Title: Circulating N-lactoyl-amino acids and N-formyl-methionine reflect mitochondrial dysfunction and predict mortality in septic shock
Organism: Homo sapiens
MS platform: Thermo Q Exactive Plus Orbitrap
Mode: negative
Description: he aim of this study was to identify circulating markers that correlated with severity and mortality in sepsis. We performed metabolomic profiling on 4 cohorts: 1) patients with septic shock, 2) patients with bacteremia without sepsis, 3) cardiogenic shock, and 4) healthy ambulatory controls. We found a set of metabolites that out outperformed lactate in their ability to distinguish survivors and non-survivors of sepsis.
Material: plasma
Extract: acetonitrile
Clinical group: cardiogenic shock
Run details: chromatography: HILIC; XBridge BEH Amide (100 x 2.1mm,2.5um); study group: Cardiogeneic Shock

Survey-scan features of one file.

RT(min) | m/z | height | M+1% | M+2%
6.67 | 116.035 | 9.8e4 | - | -
6.69 | 114.056 | 6.3e5 | - | -
6.69 | 157.098 | 6.1e5 | - | -
6.69 | 292.101 | 5.3e5 | - | -
6.69 | 203.104 | 5.3e5 | - | -
6.69 | 935.194 | 4.2e5 | 35 | -
6.69 | 86.025 | 3.5e5 | - | -
6.69 | 201.088 | 3.3e5 | - | -
6.69 | 101.048 | 2.4e5 | - | -
6.69 | 73.023 | 2.3e5 | - | -
6.69 | 203.068 | 1.8e5 | - | -
6.69 | 348.999 | 1.6e5 | - | -
6.69 | 171.077 | 1.4e5 | - | -
6.71 | 165.010 | 6.9e5 | - | -
6.71 | 643.104 | 5.9e5 | - | -
6.71 | 721.068 | 3.6e5 | - | -
6.71 | 174.041 | 2.9e5 | - | -
6.71 | 625.114 | 2.4e5 | - | -
6.71 | 77.298 | 2.3e5 | - | -
6.71 | 157.062 | 2.1e5 | - | -
6.71 | 123.545 | 2.1e5 | - | -
6.71 | 82.259 | 1.9e5 | - | -
6.71 | 87.032 | 1.8e5 | - | -
6.71 | 100.041 | 1.6e5 | - | -
6.71 | 102.020 | 1.5e5 | - | -
6.71 | 229.083 | 8.9e4 | - | -
6.72 | 164.510 | 6.9e5 | 19 | 42
6.72 | 291.010 | 4.2e5 | - | -
6.72 | 291.924 | 2.9e5 | - | -
6.72 | 973.140 | 1.6e5 | - | -
6.72 | 115.077 | 1.6e5 | - | -
6.72 | 160.025 | 1.6e5 | - | -
6.74 | 366.986 | 3.1e5 | - | -
6.74 | 115.040 | 1.4e5 | - | -
6.76 | 369.060 | 2.4e5 | - | -
6.76 | 157.123 | 1.2e5 | - | -
6.76 | 87.032 | 1.1e5 | - | -
6.78 | 146.025 | 1.3e5 | - | -
6.78 | 348.105 | 9.0e4 | - | -
6.78 | 315.070 | 5.3e4 | - | -
6.78 | 135.045 | 5.2e4 | - | -
6.80 | 157.087 | 4.2e4 | - | -
6.80 | 125.024 | 3.2e4 | - | -
6.80 | 141.072 | 3.0e4 | - | -
6.82 | 957.176 | 8.1e4 | - | -
6.82 | 199.171 | 4.4e4 | - | -
6.84 | 305.063 | 2.2e5 | - | -
6.84 | 331.079 | 1.2e5 | - | -
6.84 | 665.088 | 1.1e5 | 30 | -
6.84 | 136.040 | 4.3e4 | - | -
6.84 | 149.009 | 3.8e4 | - | -
6.84 | 941.210 | 3.2e4 | - | -
6.84 | 97.030 | 3.2e4 | - | -
6.84 | 281.249 | 2.6e4 | - | -
6.86 | 335.048 | 6.4e5 | 12 | -
6.86 | 116.929 | 1.8e5 | - | -
6.86 | 111.009 | 1.3e5 | - | -
6.86 | 433.015 | 1.3e5 | - | -
6.86 | 307.078 | 9.8e4 | - | -
6.86 | 649.121 | 8.7e4 | - | -
6.86 | 687.071 | 6.9e4 | - | -
6.86 | 150.056 | 5.6e4 | - | -
6.86 | 137.025 | 4.9e4 | - | -
6.86 | 709.055 | 4.9e4 | - | -
6.86 | 628.141 | 4.5e4 | - | -
6.86 | 102.056 | 3.0e4 | - | -
6.86 | 658.068 | 2.8e4 | - | -
6.86 | 207.051 | 2.4e4 | - | -
6.86 | 366.996 | 2.4e4 | - | -
6.86 | 209.030 | 2.4e4 | - | -
6.88 | 449.153 | 5.5e5 | 16 | -
6.88 | 143.021 | 7.2e4 | - | -
6.88 | 205.036 | 6.5e4 | - | -
6.88 | 401.070 | 4.5e4 | - | -
6.88 | 140.962 | 3.5e4 | - | -
6.88 | 280.043 | 3.1e4 | - | -
6.90 | 190.036 | 4.2e5 | 7 | -
6.90 | 158.989 | 8.8e4 | - | -
6.90 | 240.007 | 3.3e4 | - | -
6.90 | 171.041 | 2.6e4 | - | -
6.90 | 127.040 | 2.4e4 | - | -
6.90 | 104.044 | 2.3e4 | - | -
6.92 | 351.022 | 2.6e5 | 13 | -
6.92 | 115.004 | 1.9e5 | - | -
6.92 | 261.073 | 7.2e4 | - | -
6.92 | 236.988 | 7.1e4 | - | -
6.92 | 283.265 | 5.6e4 | - | -
6.92 | 141.023 | 5.2e4 | - | -
6.92 | 105.047 | 5.1e4 | - | -
6.92 | 671.103 | 5.0e4 | - | -
6.92 | 255.060 | 4.8e4 | - | -
6.92 | 145.014 | 4.6e4 | - | -
6.92 | 747.008 | 4.2e4 | - | -
6.92 | 725.024 | 3.9e4 | - | -
6.92 | 159.030 | 3.8e4 | - | -
6.92 | 693.084 | 3.3e4 | - | -
6.92 | 343.783 | 3.0e4 | - | -
6.92 | 196.976 | 2.9e4 | - | -
6.92 | 219.051 | 2.4e4 | - | -
6.92 | 650.124 | 2.3e4 | - | -
6.94 | 101.025 | 4.0e5 | - | -
6.94 | 135.027 | 1.0e5 | - | -
6.94 | 117.016 | 8.9e4 | - | -
6.94 | 344.017 | 7.7e4 | - | -
6.94 | 190.018 | 6.8e4 | - | -
6.94 | 344.013 | 6.2e4 | - | -
6.94 | 165.019 | 5.3e4 | - | -
6.94 | 152.047 | 3.7e4 | - | -
6.94 | 196.055 | 2.3e4 | - | -
6.94 | 344.208 | 2.2e4 | - | -
6.96 | 342.000 | 5.8e5 | 11 | -
6.96 | 112.040 | 1.9e5 | - | -
6.96 | 203.068 | 1.8e5 | 9 | -
6.96 | 82.954 | 8.1e4 | - | -
6.96 | 315.057 | 4.6e4 | - | -
6.96 | 98.949 | 4.5e4 | - | -
6.96 | 515.018 | 3.5e4 | - | -
6.96 | 139.976 | 3.0e4 | - | -
6.96 | 217.083 | 2.7e4 | - | -
6.96 | 171.020 | 2.6e4 | - | -
6.96 | 244.113 | 2.2e4 | - | -
6.98 | 296.038 | 2.6e5 | 9 | 9
6.98 | 240.001 | 5.8e4 | - | -
6.98 | 388.978 | 4.6e4 | - | -
6.98 | 141.011 | 4.4e4 | - | -
6.98 | 144.046 | 3.4e4 | - | -
6.98 | 731.037 | 3.4e4 | - | -
6.98 | 300.005 | 3.4e4 | - | -
6.98 | 530.992 | 2.9e4 | - | -
6.98 | 256.237 | 2.7e4 | - | -
6.98 | 149.046 | 2.7e4 | - | -
6.98 | 552.018 | 2.3e4 | - | -
6.98 | 156.030 | 2.2e4 | - | -
7.00 | 357.030 | 3.1e5 | 12 | -
7.00 | 174.041 | 2.1e5 | - | -
7.00 | 147.030 | 2.1e5 | 7 | -
7.00 | 373.003 | 1.9e5 | - | -
7.00 | 439.033 | 1.3e5 | - | -
7.00 | 455.007 | 1.0e5 | - | -
7.00 | 146.046 | 8.7e4 | - | -
7.00 | 143.035 | 6.6e4 | - | -
7.00 | 173.057 | 5.6e4 | - | -
7.00 | 537.010 | 5.3e4 | - | -
7.00 | 753.021 | 3.8e4 | - | -
7.00 | 295.808 | 3.5e4 | - | -
7.00 | 200.945 | 3.0e4 | - | -
7.00 | 160.062 | 2.3e4 | - | -
7.00 | 768.995 | 2.2e4 | - | -
7.00 | 213.079 | 2.1e4 | - | -
7.02 | 175.073 | 1.2e5 | - | -
7.02 | 103.004 | 5.5e4 | - | -
7.02 | 253.032 | 3.9e4 | - | -
7.02 | 118.942 | 3.3e4 | - | -
7.02 | 144.030 | 2.8e4 | - | -
7.05 | 154.062 | 6.4e5 | - | -
7.05 | 143.916 | 1.2e5 | - | -
7.05 | 307.152 | 6.4e4 | - | -
7.05 | 313.172 | 2.6e4 | - | -
7.05 | 83.014 | 2.6e4 | - | -
7.05 | 273.891 | 2.2e4 | - | -
7.07 | 85.005 | 3.4e5 | - | -
7.07 | 127.001 | 5.9e4 | - | -
7.07 | 151.985 | 3.2e4 | - | -
7.09 | 195.051 | 2.7e5 | - | -
7.09 | 120.012 | 1.4e5 | - | -
7.09 | 165.041 | 8.0e4 | - | -
7.09 | 521.035 | 4.6e4 | - | -
7.09 | 122.976 | 4.2e4 | - | -
7.11 | 260.999 | 9.6e4 | - | -
7.11 | 99.009 | 5.6e4 | - | -
7.11 | 158.970 | 4.4e4 | - | -
7.11 | 300.991 | 2.8e4 | - | -
7.11 | 277.042 | 2.6e4 | - | -
7.11 | 374.007 | 2.3e4 | - | -
7.13 | 95.986 | 2.6e4 | - | -
7.13 | 552.984 | 2.6e4 | - | -
7.13 | 340.000 | 2.2e4 | - | -
7.15 | 116.960 | 5.2e4 | - | -
7.15 | 119.976 | 4.6e4 | - | -
7.18 | 145.062 | 3.1e5 | 6 | -
7.18 | 137.996 | 4.7e4 | - | -
7.18 | 470.981 | 3.6e4 | - | -
7.18 | 135.971 | 2.9e4 | - | -
7.18 | 123.049 | 2.8e4 | - | -
7.20 | 220.887 | 7.3e4 | - | -
7.20 | 104.036 | 5.9e4 | - | -
7.20 | 202.120 | 4.1e4 | - | -
7.20 | 838.843 | 3.7e4 | - | -
7.20 | 127.051 | 3.2e4 | - | -
7.20 | 105.019 | 2.6e4 | - | -
7.20 | 166.062 | 2.6e4 | - | -
7.22 | 775.848 | 7.2e4 | - | -
7.24 | 286.917 | 4.0e4 | - | -
7.26 | 302.891 | 2.6e4 | - | -
7.29 | 131.046 | 7.4e4 | - | -
7.31 | 107.046 | 1.0e5 | - | -
7.31 | 320.997 | 2.4e4 | - | -
7.31 | 154.012 | 2.2e4 | - | -
7.33 | 344.959 | 9.3e4 | - | -
7.33 | 155.066 | 6.1e4 | - | -
7.33 | 466.954 | 3.2e4 | - | -
7.35 | 302.948 | 7.5e4 | - | -
7.35 | 185.076 | 5.2e4 | - | -
7.35 | 318.922 | 3.3e4 | - | -
7.35 | 434.949 | 2.1e4 | - | -
7.37 | 262.955 | 1.7e5 | - | -
7.37 | 118.051 | 6.0e4 | - | -
7.37 | 204.913 | 4.7e4 | - | -
7.39 | 182.032 | 3.1e5 | - | -
7.39 | 246.981 | 2.7e5 | - | -
7.39 | 220.945 | 1.4e5 | - | -
7.39 | 410.988 | 5.7e4 | - | -
7.39 | 236.919 | 4.1e4 | - | -
7.39 | 278.929 | 3.6e4 | - | -
7.39 | 242.052 | 2.9e4 | - | -
7.42 | 100.986 | 2.5e5 | - | -
7.42 | 167.021 | 1.1e5 | - | -
7.42 | 114.980 | 1.0e5 | - | -
7.42 | 286.974 | 8.7e4 | - | -
7.46 | 144.976 | 4.1e4 | - | -
7.46 | 164.978 | 3.3e4 | - | -
7.48 | 100.010 | 2.3e4 | - | -
7.48 | 400.925 | 2.2e4 | - | -
7.50 | 140.962 | 2.4e4 | - | -
7.53 | 352.946 | 2.8e4 | - | -
7.53 | 238.994 | 2.1e4 | - | -
7.55 | 180.952 | 4.2e4 | - | -
7.55 | 368.920 | 3.8e4 | - | -
7.55 | 442.936 | 2.2e4 | - | -
7.57 | 156.991 | 6.3e5 | - | -
7.57 | 204.971 | 1.4e5 | - | -
7.57 | 201.136 | 1.2e5 | - | -
7.57 | 215.033 | 9.2e4 | - | -
7.57 | 183.016 | 5.6e4 | - | -
7.57 | 427.019 | 2.3e4 | - | -
7.57 | 198.963 | 2.2e4 | - | -
7.59 | 384.951 | 4.9e4 | - | -
7.59 | 217.030 | 3.2e4 | - | -
7.61 | 328.985 | 1.2e5 | - | -
7.61 | 426.962 | 5.1e4 | - | -
7.61 | 141.023 | 3.0e4 | - | -
7.64 | 139.026 | 4.2e4 | - | -
7.64 | 360.933 | 3.0e4 | - | -
7.66 | 101.981 | 3.2e4 | - | -
7.68 | 181.010 | 5.5e5 | - | -
7.68 | 116.973 | 7.6e4 | - | -
7.68 | 193.035 | 3.8e4 | - | -
7.68 | 95.981 | 2.3e4 | - | -
7.70 | 345.015 | 8.4e4 | - | -
7.70 | 221.053 | 3.3e4 | - | -
7.70 | 508.965 | 2.5e4 | - | -
7.73 | 368.976 | 5.0e4 | - | -
7.73 | 450.979 | 2.2e4 | - | -
7.73 | 492.990 | 2.1e4 | - | -
7.75 | 142.996 | 8.0e4 | - | -
7.75 | 196.984 | 7.5e4 | - | -
7.75 | 118.970 | 2.5e4 | - | -
7.77 | 182.013 | 2.8e4 | - | -
7.77 | 442.993 | 2.5e4 | - | -
7.79 | 263.013 | 1.5e5 | - | -
7.79 | 360.990 | 5.3e4 | - | -
7.79 | 160.950 | 2.3e4 | - | -
7.81 | 146.966 | 1.1e5 | - | -
7.81 | 143.991 | 4.0e4 | - | -
7.81 | 132.946 | 2.4e4 | - | -
7.88 | 278.987 | 4.9e4 | - | -
7.88 | 270.943 | 3.7e4 | - | -
7.88 | 450.923 | 2.6e4 | - | -
7.92 | 156.991 | 5.7e5 | - | -
7.92 | 141.013 | 2.9e4 | - | -
7.95 | 182.989 | 4.8e4 | - | -
7.99 | 187.120 | 1.7e5 | 9 | -
7.99 | 269.124 | 3.7e4 | - | -
7.99 | 141.023 | 2.5e4 | - | -
7.99 | 364.961 | 2.1e4 | - | -
8.08 | 277.090 | 9.4e4 | - | -
8.08 | 337.111 | 9.2e4 | - | -
8.08 | 213.086 | 4.3e4 | - | -
8.08 | 258.082 | 2.8e4 | - | -
8.10 | 255.108 | 4.5e5 | 8 | -
8.10 | 195.086 | 1.5e5 | - | -
8.10 | 293.064 | 6.4e4 | - | -
8.10 | 359.093 | 3.9e4 | - | -
8.10 | 305.048 | 3.9e4 | - | -
8.10 | 375.067 | 3.4e4 | - | -
8.10 | 156.078 | 3.2e4 | - | -
8.10 | 178.059 | 3.0e4 | - | -
8.10 | 353.085 | 2.5e4 | - | -
8.12 | 271.082 | 5.8e4 | - | -
8.12 | 369.198 | 5.6e4 | - | -
8.12 | 231.063 | 2.8e4 | - | -
8.12 | 811.824 | 2.6e4 | - | -
8.12 | 487.178 | 2.5e4 | - | -
8.14 | 145.091 | 4.6e4 | - | -
8.14 | 419.114 | 3.8e4 | - | -
8.14 | 174.102 | 3.6e4 | - | -
8.14 | 189.125 | 2.7e4 | - | -
8.14 | 221.031 | 2.2e4 | - | -
8.16 | 398.124 | 2.5e4 | - | -
8.16 | 145.156 | 2.5e4 | - | -
8.18 | 154.062 | 5.6e5 | - | -
8.18 | 159.114 | 1.1e5 | - | -
8.18 | 341.192 | 8.0e4 | - | -
8.18 | 155.046 | 7.3e4 | - | -
8.18 | 313.090 | 5.4e4 | - | -
8.18 | 331.182 | 3.7e4 | - | -
8.18 | 197.093 | 2.9e4 | - | -
8.18 | 331.100 | 2.8e4 | - | -
8.18 | 228.105 | 2.8e4 | - | -
8.20 | 146.102 | 5.6e5 | 6 | -
8.20 | 319.064 | 4.7e5 | 9 | 8
8.20 | 185.091 | 1.7e5 | - | -
8.20 | 313.186 | 1.2e5 | 15 | -
8.20 | 325.162 | 1.0e5 | 17 | -
8.20 | 230.076 | 7.3e4 | - | -
8.20 | 267.094 | 7.0e4 | - | -
8.20 | 397.044 | 3.3e4 | - | -
8.20 | 265.057 | 3.2e4 | - | -
8.20 | 361.111 | 2.7e4 | - | -
8.20 | 283.068 | 2.4e4 | - | -
8.20 | 333.066 | 2.2e4 | - | -
8.22 | 243.075 | 4.1e4 | - | -
8.22 | 349.097 | 3.2e4 | - | -
8.22 | 299.170 | 2.3e4 | - | -
8.24 | 309.105 | 4.7e4 | - | -
8.24 | 229.081 | 4.4e4 | - | -
8.24 | 349.040 | 2.5e4 | - | -
8.26 | 227.102 | 3.1e5 | - | -
8.26 | 203.057 | 3.3e4 | - | -
8.26 | 294.179 | 3.2e4 | - | -
8.29 | 391.108 | 2.6e4 | - | -
8.70 | 278.001 | 4.6e4 | - | -
8.83 | 680.050 | 2.4e4 | - | -
8.90 | 343.788 | 2.2e4 | - | -
8.94 | 344.013 | 6.5e4 | - | -
8.96 | 191.011 | 3.2e4 | - | -
8.98 | 508.001 | 9.6e4 | - | -
8.98 | 294.994 | 4.8e4 | - | -
8.98 | 343.967 | 2.8e4 | - | -
9.00 | 343.974 | 8.0e4 | - | -
9.00 | 343.978 | 7.8e4 | - | -
9.00 | 273.891 | 6.2e4 | - | -
9.00 | 300.005 | 5.0e4 | - | -
9.00 | 590.005 | 4.0e4 | - | -
9.00 | 427.001 | 3.4e4 | - | -
9.00 | 658.068 | 3.4e4 | - | -
9.02 | 461.965 | 8.4e4 | - | -
9.02 | 190.018 | 5.0e4 | - | -
9.02 | 145.051 | 3.3e4 | - | -
9.05 | 111.009 | 3.5e5 | 6 | -
9.05 | 190.036 | 1.4e5 | 10 | -
9.05 | 344.024 | 3.5e4 | - | -
9.07 | 191.029 | 3.2e4 | - | -
9.07 | 605.979 | 2.9e4 | - | -
9.09 | 688.997 | 5.1e4 | - | -
9.09 | 477.939 | 3.1e4 | - | -
9.09 | 559.942 | 3.1e4 | - | -
9.09 | 625.971 | 2.7e4 | - | -
9.11 | 425.998 | 2.0e5 | - | -
9.11 | 465.991 | 5.9e4 | - | -
9.11 | 710.979 | 4.9e4 | 40 | -
9.11 | 543.968 | 4.7e4 | - | -
9.11 | 209.030 | 2.2e4 | - | -
9.13 | 255.881 | 3.8e4 | - | -
9.13 | 160.991 | 2.9e4 | - | -
9.13 | 103.921 | 2.4e4 | - | -
9.15 | 523.975 | 4.8e4 | - | -
9.15 | 160.025 | 2.7e4 | - | -
9.15 | 205.035 | 2.4e4 | - | -
9.18 | 200.986 | 1.3e5 | 9 | -
9.18 | 343.786 | 3.8e4 | - | -
9.20 | 463.954 | 4.6e4 | - | -
9.24 | 191.056 | 2.6e4 | - | -
9.24 | 191.027 | 2.5e4 | - | -
9.24 | 163.025 | 2.3e4 | - | -
9.31 | 485.936 | 2.7e4 | - | -
9.33 | 344.209 | 3.4e4 | - | -
9.33 | 191.108 | 2.9e4 | - | -
9.37 | 191.013 | 3.1e4 | - | -
9.68 | 117.056 | 5.5e4 | - | -
9.68 | 215.002 | 2.2e4 | - | -
9.74 | 172.950 | 2.4e4 | - | -
9.79 | 156.991 | 4.7e5 | - | -
10.14 | 172.966 | 2.4e4 | - | -
10.16 | 156.991 | 4.9e5 | - | -
10.34 | 200.955 | 2.2e4 | - | -
10.49 | 146.966 | 4.3e4 | - | -
10.51 | 368.976 | 2.3e4 | - | -
10.56 | 118.918 | 3.6e4 | - | -
10.73 | 122.025 | 8.7e4 | - | -
10.73 | 247.990 | 5.5e4 | - | -
10.91 | 116.929 | 6.6e5 | - | -
10.91 | 135.030 | 5.1e4 | - | -
11.02 | 387.027 | 5.0e4 | - | -
11.06 | 172.952 | 2.4e4 | - | -
11.06 | 172.965 | 2.2e4 | - | -
11.11 | 223.020 | 1.7e5 | - | -
11.11 | 305.023 | 1.2e5 | - | -
11.15 | 172.951 | 2.7e4 | - | -
11.33 | 135.030 | 6.9e4 | - | -
